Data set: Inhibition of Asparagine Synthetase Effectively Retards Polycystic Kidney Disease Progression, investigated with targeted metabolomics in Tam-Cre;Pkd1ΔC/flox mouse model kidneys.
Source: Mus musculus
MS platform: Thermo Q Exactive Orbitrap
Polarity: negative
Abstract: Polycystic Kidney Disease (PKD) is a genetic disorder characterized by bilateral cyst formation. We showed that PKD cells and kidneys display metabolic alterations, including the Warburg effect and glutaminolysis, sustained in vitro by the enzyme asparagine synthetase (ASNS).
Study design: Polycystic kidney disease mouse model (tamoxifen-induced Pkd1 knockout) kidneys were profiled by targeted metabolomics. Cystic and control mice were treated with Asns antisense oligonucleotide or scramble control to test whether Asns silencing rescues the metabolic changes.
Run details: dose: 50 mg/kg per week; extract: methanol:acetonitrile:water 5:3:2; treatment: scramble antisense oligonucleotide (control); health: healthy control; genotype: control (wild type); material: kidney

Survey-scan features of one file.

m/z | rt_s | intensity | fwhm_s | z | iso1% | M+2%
68.014 | 68 | 3.0e5 | 3 | 1 | 5 | -
222.026 | 69 | 2.0e5 | 9 | 1 | 9 | 13
98.025 | 69 | 3.2e5 | 2 | - | - | -
115.051 | 69 | 3.0e5 | 3 | - | - | -
86.025 | 69 | 1.9e5 | 2 | - | - | -
80.917 | 70 | 4.3e5 | 6 | - | - | -
74.025 | 70 | 3.3e5 | 11 | - | - | -
308.078 | 70 | 7.4e4 | 7 | 1 | 20 | -
177.968 | 70 | 1.9e5 | 6 | - | - | -
141.017 | 70 | 5.6e5 | 5 | - | - | -
126.965 | 70 | 5.4e5 | 2 | - | - | -
113.036 | 70 | 1.6e5 | 3 | - | - | -
89.024 | 70 | 2.4e5 | 2 | - | - | -
69.009 | 70 | 1.3e5 | 20 | - | - | -
121.030 | 71 | 9.7e4 | 5 | - | - | -
98.025 | 71 | 3.2e5 | 1 | - | - | -
177.968 | 71 | 1.8e5 | 3 | - | - | -
95.025 | 71 | 1.0e5 | 32 | - | - | -
134.895 | 71 | 2.1e5 | 4 | - | - | -
182.046 | 71 | 1.6e5 | 2 | - | - | -
85.004 | 71 | 1.5e5 | 17 | - | - | -
80.917 | 72 | 4.4e5 | 4 | - | - | -
101.024 | 73 | 1.1e5 | 33 | - | - | -
74.025 | 73 | 3.4e5 | 4 | - | - | -
98.025 | 73 | 3.2e5 | 2 | - | - | -
89.024 | 73 | 2.4e5 | 4 | - | - | -
85.004 | 73 | 1.4e5 | 1 | - | - | -
127.001 | 73 | 2.7e5 | 5 | - | - | -
182.046 | 73 | 1.9e5 | 2 | - | - | -
126.965 | 74 | 5.3e5 | 1 | - | - | -
115.051 | 74 | 3.1e5 | 4 | - | - | -
98.025 | 74 | 3.2e5 | 1 | - | - | -
74.025 | 75 | 3.3e5 | 4 | - | - | -
80.917 | 75 | 4.2e5 | 2 | - | - | -
121.030 | 75 | 9.7e4 | 1 | - | - | -
126.965 | 75 | 5.5e5 | 10 | - | - | -
134.895 | 75 | 1.9e5 | 2 | - | - | -
94.981 | 76 | 1.2e5 | 7 | - | - | -
85.004 | 76 | 1.5e5 | 4 | - | - | -
99.020 | 76 | 1.5e5 | 6 | - | - | -
109.041 | 77 | 1.2e5 | 1 | - | - | -
99.020 | 77 | 1.5e5 | 4 | - | - | -
121.030 | 77 | 8.4e4 | 1 | - | - | -
98.025 | 77 | 3.3e5 | 7 | - | - | -
89.024 | 77 | 2.3e5 | 3 | - | - | -
97.041 | 77 | 2.2e5 | 2 | - | - | -
134.895 | 77 | 1.8e5 | 1 | - | - | -
203.023 | 77 | 1.0e5 | 31 | - | - | -
134.895 | 78 | 2.1e5 | 2 | - | - | -
80.917 | 78 | 4.4e5 | 3 | - | - | -
74.025 | 78 | 3.1e5 | 1 | - | - | -
177.968 | 78 | 2.1e5 | 5 | - | - | -
97.041 | 78 | 1.9e5 | 2 | - | - | -
87.020 | 78 | 6.3e4 | 65 | - | - | -
89.024 | 78 | 2.3e5 | 2 | - | - | -
112.986 | 78 | 1.1e5 | 3 | - | - | -
121.030 | 78 | 9.4e4 | 3 | - | - | -
94.981 | 79 | 1.1e5 | 7 | - | - | -
80.917 | 79 | 4.2e5 | 2 | - | - | -
75.009 | 79 | 4.2e5 | 2 | 1 | 2 | -
68.014 | 79 | 3.2e5 | 12 | - | - | -
72.993 | 79 | 1.0e5 | 51 | - | - | -
74.025 | 80 | 3.3e5 | 1 | - | - | -
113.036 | 80 | 1.8e5 | 13 | - | - | -
109.041 | 80 | 1.4e5 | 2 | - | - | -
103.015 | 80 | 6.7e4 | 51 | - | - | -
177.968 | 81 | 1.9e5 | 2 | - | - | -
115.051 | 81 | 3.3e5 | 2 | - | - | -
127.001 | 81 | 2.6e5 | 2 | - | - | -
89.024 | 81 | 2.2e5 | 2 | - | - | -
109.041 | 81 | 1.2e5 | 6 | - | - | -
202.026 | 81 | 8.8e4 | 61 | - | - | -
75.009 | 81 | 3.9e5 | 2 | - | - | -
134.895 | 81 | 1.8e5 | 4 | - | - | -
85.004 | 82 | 1.6e5 | 2 | - | - | -
80.917 | 82 | 4.3e5 | 1 | - | - | -
201.026 | 82 | 6.6e5 | 11 | - | - | -
75.009 | 82 | 3.3e5 | 2 | - | - | -
74.025 | 82 | 3.3e5 | 2 | - | - | -
86.025 | 82 | 1.9e5 | 4 | - | - | -
177.968 | 82 | 1.9e5 | 2 | - | - | -
203.023 | 82 | 1.0e5 | 18 | - | - | -
89.024 | 83 | 2.1e5 | 1 | - | - | -
141.017 | 83 | 5.2e5 | 2 | - | - | -
127.001 | 83 | 2.7e5 | 1 | - | - | -
112.986 | 83 | 1.1e5 | 2 | - | - | -
121.030 | 83 | 1.0e5 | 5 | - | - | -
74.025 | 83 | 3.4e5 | 2 | - | - | -
189.007 | 83 | 6.3e4 | 44 | - | - | -
98.025 | 83 | 3.2e5 | 1 | - | - | -
85.004 | 83 | 1.6e5 | 2 | - | - | -
89.024 | 84 | 2.2e5 | 4 | - | - | -
86.025 | 84 | 2.0e5 | 2 | - | - | -
177.968 | 84 | 1.9e5 | 2 | - | - | -
112.986 | 84 | 1.2e5 | 2 | - | - | -
115.051 | 84 | 3.2e5 | 5 | - | - | -
99.020 | 84 | 1.4e5 | 4 | - | - | -
94.981 | 84 | 1.0e5 | 7 | - | - | -
192.067 | 85 | 1.0e5 | 9 | - | - | -
98.025 | 85 | 3.3e5 | 2 | - | - | -
127.001 | 85 | 2.8e5 | 3 | - | - | -
126.965 | 85 | 5.3e5 | 4 | - | - | -
85.004 | 85 | 1.5e5 | 4 | - | - | -
101.024 | 85 | 1.1e5 | 2 | 1 | 8 | -
69.009 | 86 | 1.2e5 | 4 | - | - | -
74.025 | 86 | 3.3e5 | 2 | 1 | 3 | -
97.041 | 86 | 1.9e5 | 2 | - | - | -
121.030 | 87 | 9.3e4 | 3 | - | - | -
86.025 | 87 | 1.8e5 | 2 | - | - | -
112.986 | 87 | 1.1e5 | 4 | - | - | -
127.001 | 88 | 2.6e5 | 3 | - | - | -
116.035 | 88 | 9.3e4 | 38 | - | - | -
97.041 | 88 | 1.8e5 | 2 | - | - | -
86.025 | 88 | 1.7e5 | 2 | 1 | 6 | -
141.017 | 89 | 5.4e5 | 9 | - | - | -
134.895 | 89 | 2.1e5 | 7 | - | - | -
177.968 | 89 | 1.9e5 | 3 | - | - | -
89.024 | 89 | 2.3e5 | 3 | - | - | -
85.004 | 89 | 1.4e5 | 3 | - | - | -
127.001 | 90 | 2.7e5 | 1 | - | - | -
99.020 | 90 | 1.4e5 | 2 | - | - | -
109.041 | 90 | 1.2e5 | 1 | - | - | -
216.854 | 90 | 7.3e4 | 37 | - | - | -
112.986 | 90 | 1.1e5 | 4 | - | - | -
116.035 | 90 | 8.9e4 | 3 | - | - | -
115.051 | 90 | 3.0e5 | 5 | - | - | -
86.025 | 90 | 1.8e5 | 2 | - | - | -
121.030 | 90 | 9.7e4 | 3 | - | - | -
192.067 | 91 | 2.1e5 | 7 | 1 | 13 | -
132.923 | 91 | 7.8e4 | 46 | - | - | -
127.001 | 91 | 2.7e5 | 2 | - | - | -
89.024 | 91 | 2.2e5 | 2 | - | - | -
109.041 | 91 | 1.3e5 | 3 | - | - | -
86.025 | 92 | 1.7e5 | 1 | - | - | -
319.140 | 92 | 6.1e4 | 7 | - | - | -
78.919 | 92 | 4.5e5 | 41 | - | - | -
99.020 | 92 | 1.4e5 | 2 | - | - | -
120.032 | 92 | 1.3e5 | 28 | - | - | -
103.004 | 92 | 7.5e4 | 39 | - | - | -
121.030 | 93 | 8.9e4 | 2 | - | - | -
97.041 | 93 | 1.9e5 | 1 | - | - | -
75.009 | 94 | 3.9e5 | 13 | - | - | -
89.024 | 94 | 2.2e5 | 2 | - | - | -
86.025 | 94 | 1.8e5 | 5 | - | - | -
85.004 | 94 | 1.4e5 | 3 | - | - | -
69.009 | 94 | 1.3e5 | 6 | - | - | -
101.024 | 94 | 1.2e5 | 13 | - | - | -
121.030 | 94 | 1.0e5 | 3 | - | - | -
80.917 | 94 | 4.5e5 | 8 | - | - | -
89.024 | 94 | 2.2e5 | 2 | - | - | -
98.025 | 95 | 3.3e5 | 8 | - | - | -
68.014 | 95 | 2.7e5 | 12 | - | - | -
115.051 | 95 | 3.1e5 | 2 | - | - | -
97.041 | 95 | 1.9e5 | 2 | - | - | -
112.986 | 95 | 1.2e5 | 3 | - | - | -
177.968 | 95 | 1.9e5 | 2 | - | - | -
126.965 | 96 | 5.4e5 | 3 | - | - | -
115.051 | 96 | 3.0e5 | 2 | - | - | -
134.895 | 96 | 2.6e5 | 5 | - | - | -
97.041 | 96 | 1.9e5 | 6 | - | - | -
98.025 | 97 | 2.9e5 | 2 | - | - | -
126.965 | 97 | 5.2e5 | 1 | - | - | -
177.968 | 97 | 1.9e5 | 1 | - | - | -
75.009 | 97 | 3.4e5 | 2 | - | - | -
141.017 | 98 | 5.5e5 | 2 | - | - | -
112.986 | 98 | 1.3e5 | 2 | - | - | -
121.030 | 98 | 1.0e5 | 2 | - | - | -
98.025 | 98 | 3.1e5 | 1 | - | - | -
85.004 | 98 | 1.4e5 | 10 | - | - | -
109.041 | 98 | 1.2e5 | 6 | - | - | -
160.936 | 99 | 1.1e5 | 13 | - | - | -
99.020 | 99 | 1.4e5 | 2 | - | - | -
93.021 | 99 | 1.0e5 | 5 | - | - | -
126.965 | 100 | 5.3e5 | 3 | - | - | -
98.025 | 101 | 3.1e5 | 3 | - | - | -
78.919 | 101 | 4.5e5 | 2 | - | - | -
68.014 | 101 | 2.3e5 | 2 | - | - | -
86.025 | 101 | 1.7e5 | 3 | 1 | 4 | -
113.036 | 101 | 1.6e5 | 2 | - | - | -
160.936 | 101 | 1.4e5 | 3 | - | - | -
121.030 | 102 | 1.1e5 | 2 | - | - | -
115.051 | 102 | 3.1e5 | 17 | - | - | -
103.004 | 102 | 7.4e4 | 3 | - | - | -
126.965 | 103 | 5.4e5 | 3 | - | - | -
98.025 | 103 | 3.0e5 | 13 | - | - | -
109.041 | 103 | 1.1e5 | 2 | - | - | -
127.001 | 103 | 3.8e5 | 9 | - | - | -
99.020 | 103 | 1.5e5 | 14 | - | - | -
141.017 | 103 | 6.4e5 | 2 | - | - | -
784.150 | 103 | 1.3e5 | 1 | - | - | -
661.613 | 103 | 1.2e5 | 1 | 2 | 55 | -
113.036 | 104 | 1.6e5 | 6 | - | - | -
391.571 | 104 | 1.1e5 | 1 | - | - | -
156.991 | 104 | 1.0e5 | 16 | - | - | -
92.025 | 104 | 9.8e4 | 16 | - | - | -
82.030 | 104 | 7.4e4 | 16 | - | - | -
68.014 | 104 | 2.9e5 | 5 | - | - | -
203.023 | 104 | 9.4e4 | 8 | - | - | -
201.026 | 104 | 6.7e5 | 22 | - | - | -
126.965 | 104 | 5.3e5 | 2 | - | - | -
187.010 | 104 | 4.5e5 | 57 | 1 | 6 | -
443.167 | 104 | 3.5e5 | 1 | - | - | -
97.041 | 104 | 2.1e5 | 10 | - | - | -
250.072 | 104 | 1.8e5 | 1 | - | - | -
172.994 | 104 | 1.8e5 | 25 | 1 | 6 | -
454.798 | 104 | 1.4e5 | 2 | - | - | -
374.872 | 104 | 8.8e4 | 2 | - | - | -
188.972 | 104 | 8.6e4 | 13 | - | - | -
238.913 | 104 | 8.3e4 | 5 | - | - | -
378.868 | 104 | 8.0e4 | 2 | - | - | -
456.796 | 104 | 4.6e5 | 1 | 1 | 7 | 94
376.870 | 104 | 1.8e5 | 1 | - | - | -
460.792 | 104 | 1.3e5 | 2 | - | - | -
321.156 | 104 | 1.2e5 | 1 | - | - | -
432.085 | 104 | 1.1e5 | 1 | - | - | -
457.183 | 104 | 1.1e5 | 1 | - | - | -
230.013 | 104 | 8.4e4 | 1 | - | - | -
114.020 | 104 | 7.9e4 | 69 | - | - | -
170.082 | 105 | 2.0e5 | 1 | - | - | -
334.133 | 105 | 1.4e5 | 1 | 1 | 19 | -
405.213 | 105 | 8.3e4 | 1 | - | - | -
207.994 | 105 | 7.7e4 | 1 | - | - | -
371.135 | 105 | 6.2e4 | 2 | - | - | -
275.104 | 105 | 6.0e4 | 2 | - | - | -
295.130 | 105 | 2.6e5 | 1 | 1 | 15 | -
401.182 | 105 | 2.0e5 | 2 | 1 | 21 | -
429.083 | 105 | 1.7e5 | 1 | - | - | -
218.997 | 105 | 1.1e5 | 2 | - | - | -
319.140 | 105 | 1.1e5 | 1 | - | - | -
272.150 | 105 | 7.7e4 | 1 | - | - | -
247.119 | 105 | 6.3e4 | 1 | - | - | -
230.997 | 105 | 1.7e5 | 1 | - | - | -
399.166 | 105 | 1.6e5 | 2 | 1 | 16 | -
248.006 | 105 | 1.6e5 | 1 | - | - | -
227.140 | 105 | 1.4e5 | 2 | - | - | -
247.028 | 105 | 1.1e5 | 1 | - | - | -
278.107 | 105 | 1.1e5 | 1 | - | - | -
349.150 | 105 | 7.7e4 | 2 | - | - | -
504.118 | 105 | 7.2e4 | 1 | - | - | -
304.123 | 105 | 6.2e4 | 2 | - | - | -
416.193 | 106 | 7.2e5 | 1 | 1 | 21 | -
231.078 | 106 | 7.1e5 | 1 | - | - | -
202.018 | 106 | 6.8e5 | 1 | 1 | 12 | -
74.025 | 106 | 6.1e5 | 7 | - | - | -
272.023 | 106 | 5.7e5 | 1 | - | - | -
214.108 | 106 | 4.5e5 | 1 | 1 | 13 | -
433.114 | 106 | 3.6e5 | 1 | 1 | 23 | -
418.208 | 106 | 3.5e5 | 1 | 1 | 20 | -
261.044 | 106 | 2.4e5 | 1 | - | - | -
177.968 | 106 | 2.3e5 | 12 | - | - | -
260.023 | 106 | 2.1e5 | 1 | - | - | -
213.976 | 106 | 1.7e5 | 1 | - | - | -
311.074 | 106 | 1.5e5 | 1 | - | - | -
361.150 | 106 | 1.5e5 | 2 | - | - | -
345.155 | 106 | 1.3e5 | 2 | - | - | -
240.085 | 106 | 1.1e5 | 1 | - | - | -
271.070 | 106 | 1.1e5 | 1 | - | - | -
201.113 | 106 | 1.0e5 | 5 | - | - | -
273.098 | 106 | 9.5e4 | 1 | - | - | -
79.957 | 106 | 7.4e4 | 1 | - | - | -
258.135 | 106 | 6.0e4 | 2 | - | - | -
228.124 | 106 | 5.2e5 | 1 | - | - | -
431.098 | 106 | 3.9e5 | 1 | 1 | 21 | -
217.003 | 106 | 3.4e5 | 15 | - | - | -
243.992 | 106 | 3.2e5 | 1 | - | - | -
317.034 | 106 | 2.9e5 | 1 | - | - | -
277.129 | 106 | 1.3e5 | 1 | - | - | -
95.025 | 106 | 9.7e4 | 8 | - | - | -
430.208 | 106 | 9.6e4 | 1 | - | - | -
174.059 | 106 | 9.3e4 | 1 | - | - | -
375.166 | 106 | 8.9e4 | 2 | - | - | -
279.990 | 106 | 8.7e4 | 1 | - | - | -
210.995 | 106 | 8.5e4 | 1 | - | - | -
296.980 | 106 | 7.9e4 | 1 | - | - | -
206.082 | 106 | 3.2e5 | 1 | - | - | -
221.958 | 106 | 2.3e5 | 57 | - | - | -
445.078 | 106 | 2.2e5 | 1 | - | - | -
240.124 | 106 | 2.2e5 | 2 | - | - | -
403.197 | 106 | 2.0e5 | 2 | 1 | 25 | -
513.071 | 106 | 1.9e5 | 1 | - | - | -
219.124 | 106 | 1.8e5 | 1 | - | - | -
301.039 | 106 | 1.8e5 | 1 | - | - | -
184.098 | 106 | 1.7e5 | 1 | - | - | -
248.079 | 106 | 1.7e5 | 1 | - | - | -
359.171 | 106 | 1.6e5 | 1 | - | - | -
347.135 | 106 | 1.2e5 | 2 | - | - | -
347.171 | 106 | 1.2e5 | 1 | - | - | -
433.208 | 106 | 1.1e5 | 3 | - | - | -
263.140 | 106 | 1.1e5 | 1 | - | - | -
294.084 | 106 | 7.9e4 | 1 | - | - | -
128.035 | 106 | 6.3e4 | 71 | - | - | -
243.077 | 106 | 4.4e5 | 1 | - | - | -
245.093 | 106 | 4.2e5 | 1 | - | - | -
187.010 | 106 | 3.1e5 | 3 | - | - | -
243.171 | 106 | 2.6e5 | 1 | - | - | -
160.077 | 106 | 2.4e5 | 1 | - | - | -
72.009 | 106 | 1.8e5 | 9 | - | - | -
109.041 | 106 | 1.8e5 | 5 | - | - | -
363.166 | 106 | 1.5e5 | 2 | - | - | -
331.061 | 106 | 9.4e4 | 1 | - | - | -
266.140 | 106 | 8.9e4 | 2 | - | - | -
110.036 | 106 | 6.2e4 | 59 | - | - | -
178.067 | 107 | 6.7e5 | 2 | 2 | 15 | -
254.140 | 107 | 6.2e5 | 1 | - | - | -
385.187 | 107 | 4.0e5 | 1 | 1 | 24 | -
106.041 | 107 | 3.4e5 | 4 | - | - | -
218.049 | 107 | 2.6e5 | 1 | - | - | -
261.134 | 107 | 2.5e5 | 1 | - | - | -
90.986 | 107 | 2.5e5 | 1 | - | - | -
383.171 | 107 | 1.6e5 | 3 | - | - | -
316.122 | 107 | 1.5e5 | 1 | - | - | -
293.016 | 107 | 1.5e5 | 1 | - | - | -
116.035 | 107 | 1.5e5 | 1 | - | - | -
289.166 | 107 | 9.7e4 | 2 | - | - | -
91.030 | 107 | 8.1e4 | 5 | - | - | -
124.052 | 107 | 7.8e4 | 51 | - | - | -
259.028 | 107 | 7.3e4 | 2 | - | - | -
373.187 | 107 | 7.2e5 | 1 | 1 | 20 | -
74.025 | 107 | 3.1e5 | 12 | - | - | -
261.124 | 107 | 2.8e5 | 1 | - | - | -
306.138 | 107 | 1.7e5 | 1 | - | - | -
435.224 | 107 | 1.1e5 | 2 | - | - | -
345.119 | 107 | 9.2e4 | 2 | - | - | -
179.065 | 107 | 8.2e4 | 2 | - | - | -
419.192 | 107 | 6.7e4 | 1 | - | - | -
176.950 | 107 | 6.6e4 | 17 | - | - | -
326.088 | 107 | 4.7e5 | 1 | - | - | -
293.064 | 107 | 4.6e5 | 1 | - | - | -
201.025 | 107 | 4.4e5 | 2 | - | - | -
256.155 | 107 | 2.6e5 | 2 | 1 | 15 | -
207.012 | 107 | 2.3e5 | 1 | - | - | -
387.166 | 107 | 1.9e5 | 1 | - | - | -
284.150 | 107 | 1.8e5 | 1 | - | - | -
357.141 | 107 | 1.7e5 | 2 | - | - | -
101.024 | 107 | 1.6e5 | 17 | - | - | -
186.073 | 107 | 1.2e5 | 1 | - | - | -
391.197 | 107 | 1.2e5 | 2 | - | - | -
389.218 | 107 | 1.1e5 | 1 | - | - | -
361.187 | 107 | 1.1e5 | 1 | - | - | -
246.992 | 107 | 7.8e4 | 1 | - | - | -
203.129 | 107 | 7.6e4 | 1 | - | - | -
389.182 | 107 | 7.4e4 | 5 | - | - | -
318.138 | 107 | 7.2e4 | 1 | - | - | -
171.048 | 107 | 6.4e4 | 4 | - | - | -
196.098 | 107 | 6.4e4 | 1 | - | - | -
168.989 | 107 | 6.1e5 | 1 | - | - | -
371.157 | 107 | 3.7e5 | 1 | - | - | -
212.979 | 107 | 3.4e5 | 1 | - | - | -
253.051 | 107 | 3.1e5 | 1 | - | - | -
215.083 | 107 | 2.2e5 | 1 | - | - | -
277.156 | 107 | 2.0e5 | 1 | - | - | -
380.175 | 107 | 1.9e5 | 1 | - | - | -
157.087 | 107 | 1.8e5 | 11 | - | - | -
347.208 | 107 | 1.5e5 | 1 | - | - | -
406.208 | 107 | 1.4e5 | 1 | - | - | -
429.213 | 107 | 1.2e5 | 2 | - | - | -
563.271 | 107 | 1.2e5 | 1 | - | - | -
193.081 | 107 | 1.2e5 | 1 | - | - | -
336.149 | 107 | 1.1e5 | 1 | - | - | -
381.177 | 107 | 1.0e5 | 1 | - | - | -
419.229 | 107 | 9.7e4 | 2 | - | - | -
327.145 | 107 | 9.5e4 | 1 | - | - | -
395.192 | 107 | 9.2e4 | 1 | - | - | -
273.171 | 107 | 8.4e4 | 2 | - | - | -
508.222 | 107 | 6.2e4 | 1 | - | - | -
360.721 | 108 | 5.9e5 | 1 | - | - | -
348.149 | 108 | 5.7e5 | 1 | 1 | 22 | -
286.166 | 108 | 5.6e5 | 1 | - | - | -
296.082 | 108 | 5.5e5 | 1 | - | - | -
445.208 | 108 | 5.4e5 | 1 | 1 | 25 | -
362.719 | 108 | 5.0e5 | 1 | - | - | -
461.109 | 108 | 4.2e5 | 1 | - | - | -
431.192 | 108 | 4.0e5 | 1 | 1 | 22 | -
198.114 | 108 | 3.9e5 | 1 | - | - | -
215.129 | 108 | 3.3e5 | 2 | - | - | -
134.047 | 108 | 2.7e5 | 1 | - | - | -
385.173 | 108 | 2.5e5 | 1 | - | - | -
305.161 | 108 | 2.3e5 | 1 | - | - | -
329.161 | 108 | 2.2e5 | 2 | - | - | -
287.150 | 108 | 2.0e5 | 2 | - | - | -
405.140 | 108 | 1.8e5 | 1 | - | - | -
252.967 | 108 | 1.7e5 | 1 | - | - | -
391.125 | 108 | 1.7e5 | 1 | - | - | -
260.096 | 108 | 1.7e5 | 1 | - | - | -
159.103 | 108 | 1.4e5 | 2 | - | - | -
373.151 | 108 | 1.3e5 | 1 | - | - | -
413.182 | 108 | 9.9e4 | 1 | - | - | -
271.155 | 108 | 8.6e4 | 3 | - | - | -
503.123 | 108 | 7.3e4 | 1 | - | - | -
296.045 | 108 | 7.2e4 | 1 | - | - | -
448.183 | 108 | 6.7e4 | 1 | - | - | -
224.129 | 108 | 6.3e4 | 1 | - | - | -
413.218 | 108 | 5.9e4 | 5 | - | - | -
387.202 | 108 | 6.5e5 | 2 | 1 | 19 | -
367.013 | 108 | 4.6e5 | 1 | - | - | -
364.997 | 108 | 4.3e5 | 1 | - | - | -
269.045 | 108 | 3.9e5 | 1 | - | - | -
274.112 | 108 | 3.7e5 | 1 | - | - | -
351.054 | 108 | 3.3e5 | 1 | - | - | -
459.618 | 108 | 2.6e5 | 1 | - | - | -
